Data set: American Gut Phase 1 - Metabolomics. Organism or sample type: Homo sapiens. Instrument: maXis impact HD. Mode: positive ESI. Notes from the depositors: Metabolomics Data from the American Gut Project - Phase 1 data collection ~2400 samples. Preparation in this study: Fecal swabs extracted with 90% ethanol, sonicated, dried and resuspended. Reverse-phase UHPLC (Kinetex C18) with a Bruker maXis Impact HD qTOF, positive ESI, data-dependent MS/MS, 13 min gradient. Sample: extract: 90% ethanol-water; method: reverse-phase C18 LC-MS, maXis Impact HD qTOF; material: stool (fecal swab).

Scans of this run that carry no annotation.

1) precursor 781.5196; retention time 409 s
|mz|Intensity|
|---|---|
|779.5132|999|
|781.5203|112|

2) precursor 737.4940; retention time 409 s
|mz|Intensity|
|---|---|
|735.4870|999|
|737.4938|109|

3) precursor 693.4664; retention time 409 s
|mz|Intensity|
|---|---|
|691.4612|999|
|693.4672|109|

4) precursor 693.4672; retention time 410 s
|mz|Intensity|
|---|---|
|691.4616|999|
|693.4669|106|

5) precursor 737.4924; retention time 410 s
|mz|Intensity|
|---|---|
|735.4877|999|
|737.4941|110|

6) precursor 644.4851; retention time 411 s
|mz|Intensity|
|---|---|
|255.2322|999|
|642.4791|387|
|256.2359|185|
|625.4524|114|
|133.0863|49|
|89.0603|42|

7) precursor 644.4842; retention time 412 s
|mz|Intensity|
|---|---|
|255.2320|999|
|642.4786|404|
|256.2356|195|
|625.4535|124|
|133.0858|47|
|644.4855|43|

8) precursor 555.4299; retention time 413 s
|mz|Intensity|
|---|---|
|255.2320|999|
|256.2354|190|
|537.4012|143|
|555.4293|56|
|538.4028|41|

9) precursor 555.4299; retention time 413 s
|mz|Intensity|
|---|---|
|255.2323|999|
|256.2355|181|
|537.4007|152|
|555.4307|58|
|538.4039|49|

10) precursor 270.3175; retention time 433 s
|mz|Intensity|
|---|---|
|270.3148|999|
|228.2277|248|
|137.0931|240|
|158.1601|217|
|169.0536|209|
|123.1153|194|
|179.0828|178|
|240.2373|155|
|121.1037|139|

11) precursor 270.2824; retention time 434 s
|mz|Intensity|
|---|---|
|270.2809|999|
|228.2304|264|
|147.1195|78|
|212.2003|65|
|229.2486|62|
|91.0570|57|
|227.0684|57|
|209.1326|54|
|228.2017|54|
|226.0756|44|

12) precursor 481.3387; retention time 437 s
|mz|Intensity|
|---|---|
|283.2643|999|
|133.0861|468|
|177.1106|285|
|479.3336|228|
|284.2668|208|
|89.0583|167|
|481.3397|120|
|243.1497|103|
|221.1389|73|
|85.1045|69|

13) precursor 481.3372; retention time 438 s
|mz|Intensity|
|---|---|
|283.2627|999|
|133.0861|236|
|284.2660|230|
|89.0597|208|
|177.1103|133|
|479.3393|48|
|221.1395|41|

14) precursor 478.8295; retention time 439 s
|mz|Intensity|
|---|---|
|283.2639|999|
|284.2650|156|
|89.0597|137|
|133.0851|76|
|177.1130|52|
|239.2379|41|

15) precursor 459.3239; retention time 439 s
|mz|Intensity|
|---|---|
|283.2624|999|
|133.0862|244|
|89.0596|181|
|284.2680|180|
|457.3525|159|
|177.1112|61|
|309.1880|43|
|283.2232|40|

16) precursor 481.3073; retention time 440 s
|mz|Intensity|
|---|---|
|481.3072|999|
|283.2640|468|
|284.2670|103|
|133.0863|89|
|89.0597|65|
|177.1112|46|
|239.2367|29|

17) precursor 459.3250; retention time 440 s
|mz|Intensity|
|---|---|
|283.2638|999|
|89.0617|159|
|284.2669|146|
|133.0869|141|
|177.1099|100|
|457.3518|72|
|239.2347|41|

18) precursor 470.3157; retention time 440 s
|mz|Intensity|
|---|---|
|283.2635|999|
|284.2685|200|
|89.0591|83|
|239.2361|82|
|470.3184|82|
|177.1182|51|
|109.1000|49|
|133.0847|46|
|397.2463|44|

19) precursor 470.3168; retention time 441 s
|mz|Intensity|
|---|---|
|283.2634|999|
|284.2685|180|
|470.3203|107|
|89.0606|83|
|239.2369|80|
|133.0860|61|
|166.0883|49|

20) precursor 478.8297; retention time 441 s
|mz|Intensity|
|---|---|
|283.2642|999|
|284.2654|246|
|89.0596|185|
|239.2380|110|
|255.2326|81|
|133.0882|74|
|177.1134|64|
|351.2031|55|
|377.2200|53|
|470.3173|52|

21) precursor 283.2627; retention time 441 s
|mz|Intensity|
|---|---|
|283.2594|999|
|123.0781|96|
|243.8553|96|
|261.2488|85|
|124.1165|80|
|281.2531|80|
|133.0861|77|
|265.2537|69|
|95.0872|61|
|165.1198|61|

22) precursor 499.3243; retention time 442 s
|mz|Intensity|
|---|---|
|499.3232|999|
|283.2626|304|
|284.2633|61|
|166.0881|44|
|210.1188|43|
|497.3390|41|
|239.2419|38|
|171.1397|31|
|95.0845|28|
|492.8359|27|

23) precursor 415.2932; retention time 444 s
|mz|Intensity|
|---|---|
|283.2621|999|
|133.0846|258|
|284.2736|244|
|89.0606|193|
|261.1460|121|
|307.1250|113|
|239.2323|107|
|107.0676|94|
|235.2380|94|
|276.1587|94|

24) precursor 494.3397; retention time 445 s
|mz|Intensity|
|---|---|
|255.2319|999|
|309.2751|733|
|89.0589|313|
|133.0848|282|
|475.3755|262|
|161.1192|168|
|256.2437|148|
|283.2593|148|
|87.0336|135|
|177.0993|135|

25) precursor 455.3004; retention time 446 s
|mz|Intensity|
|---|---|
|455.2963|999|
|133.0855|176|
|415.2327|156|
|453.3082|133|
|219.1230|114|
|396.2366|114|
|199.1793|111|
|109.1017|107|
|259.1349|107|
|171.1324|104|

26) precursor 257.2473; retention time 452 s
|mz|Intensity|
|---|---|
|257.2457|999|
|117.0943|131|
|89.0605|101|
|119.0897|94|
|139.1412|67|
|220.2231|67|
|97.0998|64|
|159.1427|64|
|173.0956|64|
|83.0844|62|

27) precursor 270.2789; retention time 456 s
|mz|Intensity|
|---|---|
|270.2773|999|
|168.8779|30|
|113.1309|21|
|181.1608|19|
|220.2107|19|
|85.1011|18|
|114.0898|15|
|159.0980|12|

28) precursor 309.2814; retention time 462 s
|mz|Intensity|
|---|---|
|309.2792|999|
|99.0447|235|
|135.1172|109|
|268.2968|85|
|270.2794|75|
|137.1360|72|

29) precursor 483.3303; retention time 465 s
|mz|Intensity|
|---|---|
|481.3507|999|

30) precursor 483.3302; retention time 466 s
|mz|Intensity|
|---|---|
|481.3517|999|
|483.3334|289|
|97.1048|62|
|321.1788|56|
|180.0930|48|
|188.1053|47|
|161.1329|40|

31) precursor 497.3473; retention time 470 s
|mz|Intensity|
|---|---|
|497.3421|999|
|311.2943|793|
|177.1105|200|
|89.0587|183|
|133.0886|179|
|227.2011|177|
|312.2996|142|
|494.8136|129|
|495.3105|103|
|200.1303|69|

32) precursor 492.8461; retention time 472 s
|mz|Intensity|
|---|---|
|311.2947|999|
|133.0871|169|
|312.2975|151|
|89.0611|131|
|177.1115|97|
|171.1397|69|
|297.2793|64|
|227.2033|61|

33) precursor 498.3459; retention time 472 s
|mz|Intensity|
|---|---|
|311.2950|999|
|495.3243|498|
|495.8263|284|
|312.3004|244|
|89.0601|212|
|133.0856|196|
|177.1130|122|
|496.3298|122|
|498.3479|98|
|313.2972|81|

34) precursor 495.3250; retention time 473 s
|mz|Intensity|
|---|---|
|495.3230|999|
|311.2948|511|
|133.0862|150|
|312.2968|110|
|89.0604|98|
|177.1116|59|
|221.1428|22|

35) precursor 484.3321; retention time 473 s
|mz|Intensity|
|---|---|
|311.2944|999|
|312.2946|152|
|89.0599|115|
|421.2435|55|
|267.2726|51|
|377.2182|47|
|177.1099|44|
|109.0964|42|

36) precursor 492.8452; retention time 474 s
|mz|Intensity|
|---|---|
|311.2938|999|
|89.0597|212|
|312.2970|209|
|133.0850|162|
|177.1110|110|
|267.2750|66|
|311.2543|51|
|313.2996|44|
|102.0667|43|

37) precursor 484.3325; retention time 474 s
|mz|Intensity|
|---|---|
|311.2938|999|
|312.2968|270|
|89.0588|115|
|267.2684|59|
|133.0853|58|
|144.0772|52|
|313.3009|40|

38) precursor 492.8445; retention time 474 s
|mz|Intensity|
|---|---|
|311.2946|999|
|312.2987|157|
|133.0854|141|
|89.0603|129|
|177.1132|111|

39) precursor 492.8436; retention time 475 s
|mz|Intensity|
|---|---|
|311.2949|999|
|312.2991|299|
|89.0606|192|
|177.1109|147|
|133.0856|109|
|267.2674|87|
|80.0542|78|
|166.0934|76|
|90.0627|64|
|484.3247|62|

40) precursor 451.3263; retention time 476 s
|mz|Intensity|
|---|---|
|311.2949|999|
|133.0857|376|
|89.0613|256|
|312.2994|253|
|177.1132|252|
|267.2663|171|
|155.0984|83|
|227.1968|79|
|183.1761|66|
|415.2450|60|

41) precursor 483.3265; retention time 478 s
|mz|Intensity|
|---|---|
|483.3284|999|
|311.2954|477|
|133.0860|161|
|168.1110|87|
|338.3541|87|
|481.4909|87|
|80.0576|82|
|481.3374|82|
|205.2000|79|
|438.7559|77|

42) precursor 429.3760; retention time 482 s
|mz|Intensity|
|---|---|
|311.2951|999|
|165.0902|466|
|166.0955|122|
|312.3014|82|
|429.3779|61|

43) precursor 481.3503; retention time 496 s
|mz|Intensity|
|---|---|
|481.3514|999|
|479.3417|433|
|311.3008|207|
|87.0422|108|
|318.1581|105|
|421.2772|105|
|255.2320|102|
|383.1476|102|
|461.3683|95|
|147.0657|88|

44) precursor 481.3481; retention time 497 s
|mz|Intensity|
|---|---|
|481.3510|999|
|339.2868|127|
|479.3507|120|
|283.2637|115|
|421.1834|115|
|465.2773|82|
|464.3917|80|
|311.2914|70|
|311.2636|67|
|122.1064|65|

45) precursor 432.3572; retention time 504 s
|mz|Intensity|
|---|---|
|191.1082|999|
|432.3581|936|
|164.0821|207|
|180.9791|173|
|192.1095|165|
|179.0033|154|
|415.3689|146|
|152.0804|125|
|98.9833|122|
|194.9921|118|

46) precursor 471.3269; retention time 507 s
|mz|Intensity|
|---|---|
|471.3308|999|
|469.3719|381|
|110.0805|110|
|468.3890|102|
|126.0568|93|
|236.8230|93|
|123.1144|85|
|290.1486|82|
|438.2306|79|
|194.1253|76|

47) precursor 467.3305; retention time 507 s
|mz|Intensity|
|---|---|
|467.3370|999|
|98.9857|170|
|135.1168|111|
|110.0150|105|
|96.0887|99|
|128.0627|96|
|177.1077|96|
|129.0205|93|
|135.0814|87|
|452.0354|87|

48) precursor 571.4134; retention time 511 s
|mz|Intensity|
|---|---|
|569.4013|999|
|173.1530|189|
|571.4208|189|
|185.1375|176|
|81.0287|131|
|272.1961|108|
|117.0916|91|
|160.1384|89|
|243.1752|80|
|231.1919|74|

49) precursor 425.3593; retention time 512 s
|mz|Intensity|
|---|---|
|425.3595|999|
|199.1702|42|
|284.8259|39|
|239.0169|35|
|388.3123|33|
|367.3307|31|
|295.3000|30|
|423.1969|29|
|83.0207|28|
|81.0672|27|

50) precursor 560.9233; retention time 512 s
|mz|Intensity|
|---|---|
|117.0913|999|
|175.1336|760|
|559.3768|582|
|558.4503|487|
|311.2941|442|
|557.4398|430|
|86.0613|385|
|173.1536|347|
|233.1757|178|
|135.1020|172|

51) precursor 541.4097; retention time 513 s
|mz|Intensity|
|---|---|
|541.4059|999|
|283.2719|192|
|539.4844|119|
|539.3637|115|
|300.3094|103|
|158.1196|66|
|312.3015|64|
|538.5550|64|
|251.2023|63|
|161.0915|54|

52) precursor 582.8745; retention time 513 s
|mz|Intensity|
|---|---|
|558.0087|999|
|413.9761|571|
|371.2340|561|
|311.2913|510|
|393.9665|510|
|227.1929|490|
|580.3916|479|
|311.9404|469|
|173.1562|439|
|249.1752|418|

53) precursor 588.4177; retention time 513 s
|mz|Intensity|
|---|---|
|585.4312|999|
|227.1995|987|
|586.4410|474|
|228.2038|458|
|586.0543|453|
|558.0168|450|
|334.2391|244|
|184.0736|201|
|352.2570|137|
|104.0991|127|

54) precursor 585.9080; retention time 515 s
|mz|Intensity|
|---|---|
|227.2012|999|
|558.0135|149|
|582.8995|131|
|585.9140|127|
|183.1725|112|
|582.4033|108|
|255.2330|71|
|475.9962|65|
|583.4329|63|
|228.2044|55|

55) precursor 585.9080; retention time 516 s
|mz|Intensity|
|---|---|
|227.2021|999|
|585.9091|541|
|228.2062|211|
|558.0164|184|
|117.0534|126|
|183.1759|114|
|582.3896|99|
|217.1953|78|
|582.9124|66|
|255.2288|64|

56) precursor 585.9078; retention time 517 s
|mz|Intensity|
|---|---|
|227.2021|999|
|585.9088|435|
|228.2038|185|
|558.0191|157|
|255.2323|94|
|199.1686|92|
|311.2916|61|
|582.4146|58|
|301.1940|52|
|582.8656|52|

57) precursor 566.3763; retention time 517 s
|mz|Intensity|
|---|---|
|566.3723|999|
|227.1996|784|
|310.3098|156|
|228.2044|140|
|563.8968|124|
|117.0902|123|
|282.2793|108|
|175.1364|95|
|199.1711|83|
|564.3945|70|

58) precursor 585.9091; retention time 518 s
|mz|Intensity|
|---|---|
|227.2007|999|
|585.9077|267|
|558.0133|140|
|228.2037|127|
|199.1703|85|
|476.0010|66|
|393.9659|45|
|225.1921|44|
|83.0907|42|
|255.2370|42|

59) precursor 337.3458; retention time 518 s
|mz|Intensity|
|---|---|
|337.3485|999|
|123.1166|155|
|184.0739|138|
|83.0873|121|
|161.1347|108|
|107.0691|102|
|321.3122|102|
|196.0446|94|
|81.0700|88|
|137.1360|88|

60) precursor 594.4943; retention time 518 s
|mz|Intensity|
|---|---|
|339.3251|999|
|340.3310|269|
|592.4710|202|
|577.4702|189|
|594.4988|187|
|310.3079|149|
|591.4377|112|
|578.4686|75|
|227.2009|70|
|592.4255|68|

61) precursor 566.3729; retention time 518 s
|mz|Intensity|
|---|---|
|566.3730|999|
|227.2009|354|
|228.2051|105|
|564.3934|60|
|563.8944|57|
|310.3098|42|
|282.2812|39|
|299.3089|39|
|199.1673|33|
|255.2327|31|

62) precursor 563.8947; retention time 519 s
|mz|Intensity|
|---|---|
|227.2014|999|
|563.8994|292|
|228.2051|166|
|561.3229|88|
|311.3128|78|
|310.3129|77|
|562.3406|71|
|301.1946|66|
|282.2681|59|
|95.0848|46|

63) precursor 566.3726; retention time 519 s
|mz|Intensity|
|---|---|
|566.3727|999|
|227.2020|241|
|563.8947|100|
|564.3988|65|
|310.3118|46|
|282.2811|43|
|228.2034|37|
|117.0926|24|
|183.1752|21|
|283.2879|18|

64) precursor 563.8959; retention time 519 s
|mz|Intensity|
|---|---|
|227.1998|999|
|282.2835|193|
|310.3056|179|
|563.8937|165|
|561.3286|159|
|311.3150|95|
|228.2038|93|
|309.3268|89|
|562.3455|79|
|117.0898|62|

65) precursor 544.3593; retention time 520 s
|mz|Intensity|
|---|---|
|544.3587|999|
|227.2006|390|
|228.2054|79|
|542.4059|62|
|87.0452|52|
|115.0732|34|
|318.6815|31|
|90.9772|28|
|251.0520|28|
|333.6687|28|

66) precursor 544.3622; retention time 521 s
|mz|Intensity|
|---|---|
|544.3629|999|
|227.1984|124|
|228.2010|73|
|542.3773|65|
|175.1319|59|
|313.1929|42|
|311.2953|41|
|209.9545|37|
|441.3079|36|
|199.1691|32|

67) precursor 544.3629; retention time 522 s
|mz|Intensity|
|---|---|
|544.3590|999|
|227.2018|237|
|117.0910|78|
|228.2090|72|
|199.1718|57|
|284.2595|56|
|87.0467|53|
|112.8971|53|
|486.4331|53|
|240.2291|49|

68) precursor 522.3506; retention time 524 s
|mz|Intensity|
|---|---|
|522.3485|999|
|227.2010|177|
|519.3093|114|
|470.4294|103|
|229.1478|98|
|95.0879|95|
|101.1005|95|
|486.2764|93|
|251.1520|87|
|241.2108|84|

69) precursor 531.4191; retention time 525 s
|mz|Intensity|
|---|---|
|227.2003|999|
|199.1689|722|
|175.1322|342|
|117.0908|243|
|171.1364|168|
|311.2947|160|
|233.1806|158|
|255.2336|150|
|529.3354|148|
|528.4369|114|

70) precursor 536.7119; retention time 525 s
|mz|Intensity|
|---|---|
|282.2814|999|
|117.0892|346|
|81.0307|330|
|87.0448|283|
|283.2807|273|
|233.1798|256|
|101.0934|226|
|175.1319|223|
|389.2393|196|
|255.2311|170|

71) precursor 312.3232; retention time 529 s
|mz|Intensity|
|---|---|
|312.3258|999|
|310.3145|165|
|270.2757|109|
|189.1626|104|
|91.0331|92|
|83.0868|90|
|268.3004|90|
|114.1306|81|
|253.0953|76|
|268.1025|73|

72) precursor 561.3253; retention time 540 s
|mz|Intensity|
|---|---|
|282.2789|999|
|310.3116|971|
|559.3782|355|
|299.3061|232|
|327.3388|205|
|559.4764|176|
|561.3272|165|
|309.3268|144|
|281.2963|88|
|124.0859|60|

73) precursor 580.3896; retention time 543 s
|mz|Intensity|
|---|---|
|580.3898|999|
|227.1998|245|
|87.0444|153|
|255.2285|148|
|117.0899|139|
|175.1329|127|
|186.1233|124|
|215.1489|92|
|244.1616|91|
|405.3777|87|

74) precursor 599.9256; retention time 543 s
|mz|Intensity|
|---|---|
|599.9274|999|
|255.2354|813|
|227.2054|413|
|286.0126|320|
|324.7277|300|
|83.0504|253|
|261.1645|233|
|133.0865|226|
|281.8489|226|
|491.3361|226|

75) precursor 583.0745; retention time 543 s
|mz|Intensity|
|---|---|
|580.3932|999|
|580.8940|736|
|282.2825|295|
|558.0239|260|
|186.1268|245|
|175.1344|231|
|581.3964|140|
|580.5441|139|
|581.4583|116|
|227.1964|101|

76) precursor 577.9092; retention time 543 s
|mz|Intensity|
|---|---|
|575.4133|999|
|117.0901|615|
|227.1983|610|
|575.3672|569|
|186.1215|466|
|576.3908|466|
|353.2507|405|
|175.1359|353|
|244.1700|302|
|324.2895|292|

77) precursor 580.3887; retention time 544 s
|mz|Intensity|
|---|---|
|580.3879|999|
|255.2319|142|
|117.0920|111|
|175.1336|109|
|577.4009|83|
|578.4216|77|
|291.2202|72|
|349.7689|66|
|516.8438|66|
|577.4756|59|

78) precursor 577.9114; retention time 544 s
|mz|Intensity|
|---|---|
|175.1348|999|
|255.2312|982|
|227.1993|681|
|577.9102|569|
|310.3061|458|
|576.3872|458|
|233.1712|441|
|575.4265|357|
|313.2917|340|
|299.3072|290|

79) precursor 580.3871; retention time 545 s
|mz|Intensity|
|---|---|
|580.3882|999|
|227.2020|177|
|282.2849|124|
|577.9094|100|
|324.2905|89|
|255.2287|82|
|267.1768|79|
|186.1262|72|
|117.0923|70|
|215.1442|68|

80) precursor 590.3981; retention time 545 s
|mz|Intensity|
|---|---|
|587.5469|999|
|588.5521|525|
|590.4041|347|
|227.1985|207|
|117.0910|174|
|352.2504|174|
|587.4138|119|
|310.3139|115|
|255.2273|112|
|588.8899|93|

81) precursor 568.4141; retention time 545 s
|mz|Intensity|
|---|---|
|282.2796|999|
|310.3118|879|
|565.5676|713|
|566.5708|332|
|283.2808|280|
|311.3145|239|
|281.2960|186|
|299.3046|185|
|327.3357|144|
|309.3276|136|

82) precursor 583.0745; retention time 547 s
|mz|Intensity|
|---|---|
|580.3887|999|
|580.8862|644|
|117.0935|298|
|81.0316|193|
|87.0416|181|
|581.4282|128|
|581.5607|126|
|581.3950|117|
|581.5332|97|
|186.1247|94|

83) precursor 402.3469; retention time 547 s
|mz|Intensity|
|---|---|
|402.3465|999|
|177.0917|425|
|137.0594|248|
|138.0630|201|
|400.2792|122|
|97.1045|102|
|121.0645|100|
|150.0692|86|
|178.0932|82|
|233.0872|65|

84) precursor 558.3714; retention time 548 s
|mz|Intensity|
|---|---|
|558.3746|999|
|515.3285|249|
|276.2007|161|
|228.2046|148|
|556.4380|141|
|255.2202|138|
|128.1555|131|
|323.2215|131|
|556.3639|128|
|87.0438|124|

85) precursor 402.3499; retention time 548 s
|mz|Intensity|
|---|---|
|402.3502|999|
|137.0614|212|
|177.0900|174|
|138.0674|111|
|163.0804|65|
|150.0660|54|
|136.0496|35|
|341.0857|34|
|141.8261|29|
|400.3191|23|

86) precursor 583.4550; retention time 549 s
|mz|Intensity|
|---|---|
|583.4562|999|
|581.4417|675|
|558.0183|269|
|186.1270|178|
|580.8989|134|
|475.9948|106|
|117.0954|100|
|175.1319|96|
|580.3820|80|
|581.5126|69|

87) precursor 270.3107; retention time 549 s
|mz|Intensity|
|---|---|
|270.3130|999|
|137.0655|73|
|111.1204|69|
|130.1248|69|
|99.1203|51|
|174.9789|49|
|268.0398|49|
|223.2054|40|
|159.1583|35|
|250.2193|29|

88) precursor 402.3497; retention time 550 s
|mz|Intensity|
|---|---|
|402.3478|999|
|137.0600|307|
|177.0905|286|
|138.0660|103|
|136.0531|87|
|151.0741|73|
|400.3180|62|
|291.2744|60|
|165.0985|58|
|148.0477|56|

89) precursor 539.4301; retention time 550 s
|mz|Intensity|
|---|---|
|539.4252|999|
|282.2787|504|
|537.5444|404|
|536.3580|232|
|281.2903|197|
|536.8638|152|
|256.2668|135|
|87.0456|107|
|504.7539|92|
|283.2762|82|

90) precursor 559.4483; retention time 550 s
|mz|Intensity|
|---|---|
|227.2009|999|
|228.2039|332|
|124.0856|260|
|463.3765|91|
|199.1737|69|
|116.9948|67|
|556.3796|67|
|123.1230|53|
|363.2875|53|
|449.1138|53|

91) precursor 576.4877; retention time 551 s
|mz|Intensity|
|---|---|
|227.2008|999|
|228.2032|279|
|576.4803|208|
|573.3644|94|
|117.0910|91|
|574.3808|85|
|199.1673|69|
|310.3107|68|
|137.1081|65|
|115.0752|54|

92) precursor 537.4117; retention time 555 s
|mz|Intensity|
|---|---|
|537.4115|999|
|282.2814|441|
|283.2856|71|
|535.3254|62|
|87.0466|61|
|299.3096|52|
|298.2407|45|
|198.9051|40|
|99.0798|37|
|173.0911|36|

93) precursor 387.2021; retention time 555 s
|mz|Intensity|
|---|---|
|387.2000|999|
|385.2585|464|
|341.1969|196|
|339.3342|184|
|283.1689|91|
|309.1874|74|
|342.1782|74|
|136.1186|71|
|139.1144|66|
|225.9994|66|

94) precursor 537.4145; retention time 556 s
|mz|Intensity|
|---|---|
|537.4136|999|
|282.2821|181|
|299.3096|44|
|250.2573|35|
|251.0513|33|
|535.3336|32|
|521.5712|22|
|281.2987|19|
|198.9197|18|
|266.2425|18|

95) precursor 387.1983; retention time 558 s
|mz|Intensity|
|---|---|
|387.1960|999|
|341.1965|205|
|385.2596|156|
|339.3464|98|
|371.2013|49|
|223.0617|39|
|261.2598|37|
|341.1527|30|
|385.3367|29|

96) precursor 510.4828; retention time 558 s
|mz|Intensity|
|---|---|
|492.4775|999|
|264.2702|877|
|236.2396|865|
|493.4816|612|
|237.2375|278|
|252.2699|247|
|494.4847|229|
|508.5729|181|
|254.2478|170|
|474.4664|158|

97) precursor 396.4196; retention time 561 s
|mz|Intensity|
|---|---|
|396.4239|999|
|173.1702|92|
|195.1221|66|
|298.3346|66|
|97.0286|53|
|284.2888|53|
|227.2029|51|
|352.3175|51|
|162.0985|45|
|282.2888|45|

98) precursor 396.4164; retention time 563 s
|mz|Intensity|
|---|---|
|396.4194|999|
|144.1374|65|
|168.1451|55|
|81.0696|52|
|87.0464|50|
|321.1363|50|
|159.1154|47|
|326.3463|44|
|171.1059|39|
|169.8200|38|

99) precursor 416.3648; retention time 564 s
|mz|Intensity|
|---|---|
|416.3653|999|
|151.0750|564|
|191.1057|143|
|150.0653|91|
|152.0796|88|
|177.0922|60|
|205.1214|53|
|123.0818|51|
|119.0870|44|
|219.1382|34|

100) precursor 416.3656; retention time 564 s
|mz|Intensity|
|---|---|
|416.3665|999|
|151.0747|558|
|150.0696|128|
|177.0897|116|
|191.1062|90|
|123.0837|56|
|152.0761|40|
|205.1230|39|
|163.0750|30|
|373.2333|23|
